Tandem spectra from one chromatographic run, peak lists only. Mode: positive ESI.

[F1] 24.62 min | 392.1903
strong (>30%): 100.049 136.060 155.907 216.897 274.821
medium (5-30%): 135.101 158.104 185.895 202.893 217.877 232.877 260.101 288.795 294.835

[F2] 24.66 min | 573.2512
strong (>30%): 573.250
medium (5-30%): 343.133 344.139 501.230
weak (<5%): 117.087 271.117 272.118 345.140 413.180 485.186 486.204 487.188 502.244 503.232

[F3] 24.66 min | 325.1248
strong (>30%): 119.088 158.112 178.905
medium (5-30%): 111.074 111.100 113.073 134.023 143.068 166.127 178.073 195.092 202.904 203.903 232.859

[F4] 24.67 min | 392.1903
strong (>30%): 100.045 275.155
medium (5-30%): 119.031 146.931 155.082 164.863 175.051 190.926 216.895 235.950 257.050 275.208 329.868 365.201

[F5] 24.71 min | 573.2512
strong (>30%): 343.135 573.250
medium (5-30%): 344.140 501.229 502.235
weak (<5%): 151.055 253.108 271.113 272.116 345.139 369.149 429.204 457.184 503.233

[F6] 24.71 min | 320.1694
strong (>30%): 100.049 229.048
medium (5-30%): 101.047 103.038 118.932 125.062 128.934 135.078 147.073 150.964 163.000 190.850 204.071 235.115

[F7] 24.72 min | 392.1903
strong (>30%): 100.044 108.048 110.980 121.025 121.063 136.056 213.067
medium (5-30%): 101.051 137.064 158.932 252.013 266.105 289.814 327.125

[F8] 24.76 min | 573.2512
strong (>30%): 343.136 573.249
medium (5-30%): 271.119 501.229
weak (<5%): 253.102 315.144 325.126 344.140 345.139 378.157 457.208 485.185 486.194 502.229

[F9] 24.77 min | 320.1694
strong (>30%): 100.046
medium (5-30%): 100.118 109.024 125.057 140.915 141.054 150.938 158.092 158.916 185.220 202.913 220.926 229.054 277.012

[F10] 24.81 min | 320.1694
strong (>30%): 100.046 203.045
medium (5-30%): 105.028 105.057 108.968 140.905 160.922 162.904 169.066 172.992 202.077 202.916 204.918 244.879

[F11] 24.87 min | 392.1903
strong (>30%): 100.048 136.062 232.863 276.828
medium (5-30%): 100.872 101.044 115.004 130.988 135.097 149.029 163.070 221.103 274.840 293.320

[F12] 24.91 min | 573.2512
strong (>30%): 343.136 573.250
medium (5-30%): 344.136 501.228
weak (<5%): 253.102 271.112 272.124 325.116 344.785 366.381 413.171 485.191 486.229 502.229

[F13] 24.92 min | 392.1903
strong (>30%): 100.044 101.049
medium (5-30%): 131.080 175.068 177.013 185.095 191.097 210.922 212.980 232.906 249.840 260.930 276.780 312.908

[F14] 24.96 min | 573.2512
strong (>30%): 343.136 573.251
medium (5-30%): 271.112 344.138 501.228
weak (<5%): 218.096 253.100 325.122 345.125 413.179 429.206 430.205 485.201 502.240

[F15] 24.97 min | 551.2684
strong (>30%): 100.045
medium (5-30%): 119.043 142.059 147.121 279.195 284.012 284.049 292.932 292.965 317.692 325.128 363.139 440.163 466.799

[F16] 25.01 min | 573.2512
strong (>30%): 343.136 573.251
medium (5-30%): 271.113 344.135 501.228
weak (<5%): 137.058 253.109 255.084 289.123 325.125 485.188 486.196 502.235 503.244

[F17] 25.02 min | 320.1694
strong (>30%): 100.047
medium (5-30%): 101.077 114.985 118.911 123.090 125.056 132.918 152.906 157.041 168.846 171.064 178.069 186.972 210.062

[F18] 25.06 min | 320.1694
strong (>30%): 100.047 143.076
medium (5-30%): 109.069 120.953 127.054 144.917 152.899 153.144 155.889 158.900 171.073 180.918 202.907
weak (<5%): 203.208

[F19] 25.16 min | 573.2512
strong (>30%): 343.134 573.253
medium (5-30%): 344.139 501.230
weak (<5%): 253.105 254.106 271.110 325.127 413.176 457.199 477.141 485.196 502.228 503.234

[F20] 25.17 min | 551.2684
strong (>30%): 100.045
medium (5-30%): 101.046 142.073 150.075 263.086 272.120 363.079 396.672 399.756 447.148 489.846
weak (<5%): 358.703 364.815 526.884

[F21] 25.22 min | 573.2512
strong (>30%): 343.133 573.251
medium (5-30%): 271.115 344.140 501.232
weak (<5%): 105.078 253.103 325.122 345.135 413.175 475.213 485.201 487.198 502.235

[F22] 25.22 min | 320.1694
strong (>30%): 100.045 142.910
medium (5-30%): 101.051 125.068 126.054 140.958 141.890 142.948 154.062 157.061 167.866 186.920 215.850 224.105

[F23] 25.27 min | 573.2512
strong (>30%): 573.249
medium (5-30%): 343.133 344.137 501.227 502.236
weak (<5%): 212.098 253.105 271.119 325.124 343.029 359.159 457.207 485.187 503.188

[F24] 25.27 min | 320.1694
strong (>30%): 100.001 100.050 101.865 117.071 141.890 172.094 202.846 214.859 280.891
medium (5-30%): 108.967 119.043 156.902 202.904 280.123

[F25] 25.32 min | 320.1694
strong (>30%): 100.046 161.108 202.903
medium (5-30%): 125.056 133.099 140.904 153.054 160.900 172.925 196.984 232.868 257.069 258.798 264.131

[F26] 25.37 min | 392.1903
strong (>30%): 100.047 153.072
medium (5-30%): 100.089 126.971 133.987 136.071 176.825 176.993 179.079 185.232 220.910 259.913 262.106 288.822

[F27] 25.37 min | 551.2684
strong (>30%): 100.049
medium (5-30%): 101.058 117.089 119.086 122.059 167.076 177.179 207.080 262.073 264.970 312.043 471.243
weak (<5%): 134.999 185.982

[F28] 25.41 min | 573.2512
strong (>30%): 343.135 573.252
medium (5-30%): 344.135 501.227
weak (<5%): 253.100 271.119 325.122 345.134 413.175 429.209 486.202 501.328 502.240 503.219

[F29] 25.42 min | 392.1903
strong (>30%): 100.045 101.050 125.055 241.818 274.834
medium (5-30%): 118.051 123.053 136.930 180.945 181.046 204.900 211.204 265.149 300.848

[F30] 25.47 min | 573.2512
strong (>30%): 573.251
medium (5-30%): 343.135 501.227
weak (<5%): 140.040 253.102 254.095 271.116 325.119 344.142 345.124 429.172 457.216 485.202 502.230

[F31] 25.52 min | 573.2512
strong (>30%): 573.250
medium (5-30%): 271.116 343.133 344.137 501.227
weak (<5%): 110.029 113.057 152.047 253.104 325.124 429.206 485.199 502.232 503.240

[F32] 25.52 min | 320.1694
strong (>30%): 100.044 229.108
medium (5-30%): 101.046 107.967 113.060 114.949 126.057 183.912 202.908 230.101 260.858 262.877 269.150 302.803

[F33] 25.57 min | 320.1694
strong (>30%): 100.048
medium (5-30%): 101.057 115.050 140.912 147.094 155.078 168.893 179.861 181.901 194.955 198.886
weak (<5%): 157.954 172.932 244.862

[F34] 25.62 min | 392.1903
strong (>30%): 100.046 286.789
medium (5-30%): 119.030 133.076 157.090 167.040 173.048 228.805 229.057 249.168 300.153 304.176 372.967 375.107

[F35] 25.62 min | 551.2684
strong (>30%): 100.046 118.047 125.012 183.006 189.132 272.110 302.893 375.127 411.008
medium (5-30%): 110.073 219.089 250.937 311.126 342.735

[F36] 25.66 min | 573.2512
strong (>30%): 573.251
medium (5-30%): 343.134 344.138 501.228
weak (<5%): 100.044 145.039 147.081 271.117 325.121 343.058 345.143 413.188 485.198 502.236

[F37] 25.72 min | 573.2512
strong (>30%): 343.132 573.251
medium (5-30%): 344.140 501.230
weak (<5%): 154.052 181.047 229.147 253.101 271.116 310.097 325.122 486.193 487.205 502.228

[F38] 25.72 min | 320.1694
strong (>30%): 100.045 125.061
medium (5-30%): 101.055 102.035 103.054 160.903 186.923 188.108 202.906 208.964 209.877 286.771
weak (<5%): 172.869 184.911

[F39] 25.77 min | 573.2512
strong (>30%): 343.135 573.249
medium (5-30%): 501.230 502.228
weak (<5%): 143.063 152.034 193.089 271.113 325.136 344.135 369.147 429.210 458.212 485.196

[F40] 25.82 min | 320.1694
strong (>30%): 100.041 100.115 100.988 119.084 128.940 130.955 140.909 142.903 174.856 220.903 293.023
medium (5-30%): 198.887 214.852 303.131

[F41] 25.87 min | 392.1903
strong (>30%): 100.048 169.066
medium (5-30%): 115.001 129.877 137.062 151.090 154.888 179.060 188.919 198.942 228.936 304.058 320.158 345.129

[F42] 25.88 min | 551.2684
strong (>30%): 100.049 117.050 197.078 310.772 314.163
medium (5-30%): 146.064 146.110 250.952 272.890 323.132 326.136 351.063 419.712 535.291

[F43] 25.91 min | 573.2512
strong (>30%): 573.252
medium (5-30%): 343.136 501.232 502.230
weak (<5%): 179.081 253.102 254.112 271.114 272.121 325.122 344.136 413.176 457.213 485.200

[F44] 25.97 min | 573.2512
strong (>30%): 343.134 573.250
medium (5-30%): 344.138 501.225 502.234
weak (<5%): 191.067 231.081 253.097 271.110 320.130 345.156 468.748 485.202 503.234

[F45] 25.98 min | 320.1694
strong (>30%): 100.047
medium (5-30%): 100.994 103.952 108.970 110.974 117.060 118.938 160.919 187.918 202.904 213.089 214.858 218.042 278.803

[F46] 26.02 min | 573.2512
strong (>30%): 343.134 573.250
medium (5-30%): 271.111 344.131 501.226
weak (<5%): 254.107 272.113 289.124 343.365 344.971 485.192 502.234 502.330 531.205

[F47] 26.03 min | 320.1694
strong (>30%): 100.045 156.886 220.920
medium (5-30%): 100.080 101.045 105.993 131.088 142.924 160.879 160.911 164.904 183.081 232.886 264.125

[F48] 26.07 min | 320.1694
strong (>30%): 100.047 171.057
medium (5-30%): 100.113 101.056 112.897 125.055 133.095 134.895 139.025 159.891 177.047 180.910 184.068 280.803

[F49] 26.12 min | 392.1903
strong (>30%): 101.057 136.056 213.852 225.868 292.840 302.983
medium (5-30%): 108.053 123.006 178.917 215.844 216.884 231.129 318.171 365.441

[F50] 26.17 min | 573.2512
strong (>30%): 343.135 573.251
medium (5-30%): 271.113 344.140 501.230 502.234
weak (<5%): 241.820 272.114 289.125 325.130 345.129 413.170 486.196 503.222

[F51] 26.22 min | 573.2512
strong (>30%): 343.135 573.250
medium (5-30%): 344.133 501.232
weak (<5%): 197.077 271.110 310.147 328.128 345.138 458.193 485.199 486.199 502.231 503.225

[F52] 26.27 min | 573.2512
strong (>30%): 343.135 573.251
medium (5-30%): 344.141 501.227 502.228
weak (<5%): 228.161 253.102 271.113 285.072 325.117 414.188 485.211 486.192 501.305

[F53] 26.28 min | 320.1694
strong (>30%): 100.048 202.911 203.137
medium (5-30%): 101.058 105.067 116.061 116.914 134.960 156.887 184.897 184.957 188.925 207.824 240.832

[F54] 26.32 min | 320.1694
strong (>30%): 100.047 202.905
medium (5-30%): 105.070 109.096 140.962 145.095 156.088 158.944 162.915 172.865 182.920 186.849 223.059 226.981

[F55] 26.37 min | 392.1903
strong (>30%): 100.047 136.066 212.902 228.846 287.823
medium (5-30%): 102.003 111.038 123.041 124.042 124.991 136.922 203.845 213.119 234.101

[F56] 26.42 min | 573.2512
strong (>30%): 573.252
medium (5-30%): 343.136 344.137 501.231 502.224
weak (<5%): 137.058 253.102 271.112 292.899 325.125 334.037 430.140 457.202 485.198

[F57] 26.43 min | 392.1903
strong (>30%): 100.046
medium (5-30%): 101.053 104.052 189.079 192.928 220.866 224.130 232.074 244.871 256.817 268.793 283.102 293.176 356.087

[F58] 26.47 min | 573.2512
strong (>30%): 573.249
medium (5-30%): 343.134 344.136 501.226 502.227
weak (<5%): 138.061 253.103 271.115 272.118 289.117 325.130 414.178 487.193 543.215

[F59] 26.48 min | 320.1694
strong (>30%): 100.044 125.056
medium (5-30%): 107.090 109.026 118.923 119.026 121.061 125.116 132.898 135.056 167.037 202.897 220.915 253.071

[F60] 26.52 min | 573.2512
strong (>30%): 343.133 573.251
medium (5-30%): 271.113 344.138 501.229
weak (<5%): 247.084 289.123 327.164 413.163 485.194 486.200 501.306 502.248 503.241

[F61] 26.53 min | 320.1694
strong (>30%): 100.046 142.940 202.910
medium (5-30%): 100.089 107.080 125.061 132.886 146.074 151.880 158.911 164.865 172.934 189.895 197.856

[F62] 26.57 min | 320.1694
strong (>30%): 100.045
medium (5-30%): 101.046 122.101 123.048 125.052 138.908 140.915 160.907 173.071 202.067 202.095 202.915 232.864 263.102

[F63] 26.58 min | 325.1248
strong (>30%): 136.928 202.902 220.909
medium (5-30%): 103.957 106.979 122.950 123.048 129.905 154.916 180.041 180.856 202.058 205.834 265.129

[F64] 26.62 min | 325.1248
strong (>30%): 128.066 174.921 181.093 184.915 202.903 210.065 246.871
medium (5-30%): 130.066 160.884 175.083 182.998 194.008 200.917 299.266

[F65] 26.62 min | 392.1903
strong (>30%): 100.045 101.047
medium (5-30%): 101.990 136.062 161.124 164.110 186.128 198.884 207.019 210.038 215.141 228.922 249.093 302.029

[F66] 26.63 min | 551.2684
strong (>30%): 100.046 151.071 257.082
medium (5-30%): 133.965 140.072 153.059 244.868 296.077 310.158 342.875 348.149 403.710 410.130 517.597

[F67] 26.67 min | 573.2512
strong (>30%): 343.136 573.250
medium (5-30%): 271.123 501.228
weak (<5%): 253.095 272.858 325.123 344.141 395.167 413.174 414.818 457.201 502.228 503.242

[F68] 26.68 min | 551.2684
strong (>30%): 100.046 155.071 175.078
medium (5-30%): 101.051 197.086 210.121 248.053 298.116 333.105 372.789 372.937 402.910 525.208 551.271

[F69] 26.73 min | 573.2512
strong (>30%): 343.136 573.249
medium (5-30%): 271.109 344.139 501.229
weak (<5%): 186.123 253.106 272.116 289.112 325.129 457.207 485.190 502.222 503.228

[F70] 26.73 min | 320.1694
strong (>30%): 100.047 114.120 125.057
medium (5-30%): 102.946 109.022 128.056 128.080 144.933 149.086 155.076 176.952 182.925 202.899 212.855

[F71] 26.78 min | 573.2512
strong (>30%): 573.250
medium (5-30%): 343.138 344.139 501.229
weak (<5%): 100.040 179.064 186.126 271.107 272.116 325.130 326.112 341.119 364.813 502.233

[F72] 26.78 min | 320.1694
strong (>30%): 100.046 102.011 152.903 159.892 164.895 257.069
medium (5-30%): 101.052 125.062 155.974 171.063 196.020 202.902 215.109 269.829

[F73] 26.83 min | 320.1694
strong (>30%): 100.043
medium (5-30%): 108.038 113.908 125.045 140.920 145.006 150.052 152.907 157.062 160.893 180.099 202.903
weak (<5%): 180.128 240.854

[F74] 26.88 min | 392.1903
strong (>30%): 100.045 109.096 145.009 152.086 174.880 197.083
medium (5-30%): 160.952 164.008 170.873 173.065 175.065 198.885 268.144 282.063

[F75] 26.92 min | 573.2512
strong (>30%): 343.136 573.248
medium (5-30%): 271.113 344.138 501.225
weak (<5%): 196.073 216.095 217.091 272.112 345.134 471.238 485.191 502.234 543.259

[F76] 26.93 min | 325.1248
strong (>30%): 124.895 176.900 178.892 195.116 202.918 210.844
medium (5-30%): 107.044 124.933 127.138 140.912 160.893 167.057 188.926 210.911

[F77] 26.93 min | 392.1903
strong (>30%): 100.046 110.052 135.083 186.077
medium (5-30%): 123.053 127.033 132.968 153.048 157.062 171.070 198.881 218.865 238.854 304.977

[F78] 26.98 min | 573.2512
strong (>30%): 573.248
medium (5-30%): 343.135 344.134 501.224
weak (<5%): 271.110 290.134 325.125 341.259 345.145 458.206 485.208 487.208 502.232 503.257

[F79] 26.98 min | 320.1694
strong (>30%): 100.045 202.848 202.909
medium (5-30%): 100.003 112.090 118.918 132.887 144.916 175.895 183.911 197.856 200.913 203.977 204.860

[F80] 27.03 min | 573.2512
strong (>30%): 343.136 573.249
medium (5-30%): 344.144 501.222
weak (<5%): 153.041 249.025 253.104 325.115 345.134 372.783 485.199 486.205 502.234 503.222

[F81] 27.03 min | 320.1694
strong (>30%): 100.046 124.991 171.060 202.912
medium (5-30%): 107.047 107.928 115.962 125.056 145.058 160.909 164.148 176.123 184.904 229.088

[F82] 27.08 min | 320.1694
strong (>30%): 100.049
medium (5-30%): 100.102 101.059 125.056 128.938 132.918 157.067 168.954 172.930 176.944 187.890 191.887 201.854 202.908

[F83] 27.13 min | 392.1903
strong (>30%): 100.045 101.043 105.073 121.053 125.057 137.005 224.143 226.162 274.829
medium (5-30%): 136.064 173.044 214.855 257.867 265.955

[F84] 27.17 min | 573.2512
strong (>30%): 573.249
medium (5-30%): 221.077 343.131 344.136 501.232
weak (<5%): 120.080 149.049 225.111 271.115 325.122 337.991 457.189 485.189 503.228

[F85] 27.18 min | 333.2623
strong (>30%): 105.060 107.082 132.084 149.063 214.858 218.936 270.850
medium (5-30%): 107.049 112.979 152.899 157.087 173.130 181.086 184.926

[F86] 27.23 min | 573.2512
strong (>30%): 343.136 573.250
medium (5-30%): 501.233
weak (<5%): 127.069 199.093 230.130 266.818 266.990 271.113 325.131 344.139 345.134 485.201 502.226

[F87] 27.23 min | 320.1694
strong (>30%): 100.047 101.055 140.946 202.908
medium (5-30%): 100.921 117.071 120.953 125.056 140.047 152.897 163.822 167.952 232.864 278.751

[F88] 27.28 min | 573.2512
strong (>30%): 573.248
medium (5-30%): 343.133 344.139 501.232
weak (<5%): 133.082 253.099 265.826 271.114 289.127 325.124 343.240 345.132 471.877 485.196

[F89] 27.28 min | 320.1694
strong (>30%): 100.047 101.058 116.056 144.936 184.893
medium (5-30%): 101.111 118.941 119.069 125.058 125.079 179.964 188.903 190.878 202.905

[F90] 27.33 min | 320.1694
strong (>30%): 100.046 101.050 103.054 125.058 126.058 161.096 178.900 202.902
medium (5-30%): 109.873 131.049 148.909 215.864 219.025 256.828

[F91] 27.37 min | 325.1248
strong (>30%): 100.945 101.055 115.050 120.884 120.952 172.060 176.882 196.917 206.888 214.822
medium (5-30%): 128.894 145.059 154.056 202.901

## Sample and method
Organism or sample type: Homo sapiens
Acquired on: 6530 QTOF
Time: 30 min
Title: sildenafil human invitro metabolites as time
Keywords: sildenafil, metabolism
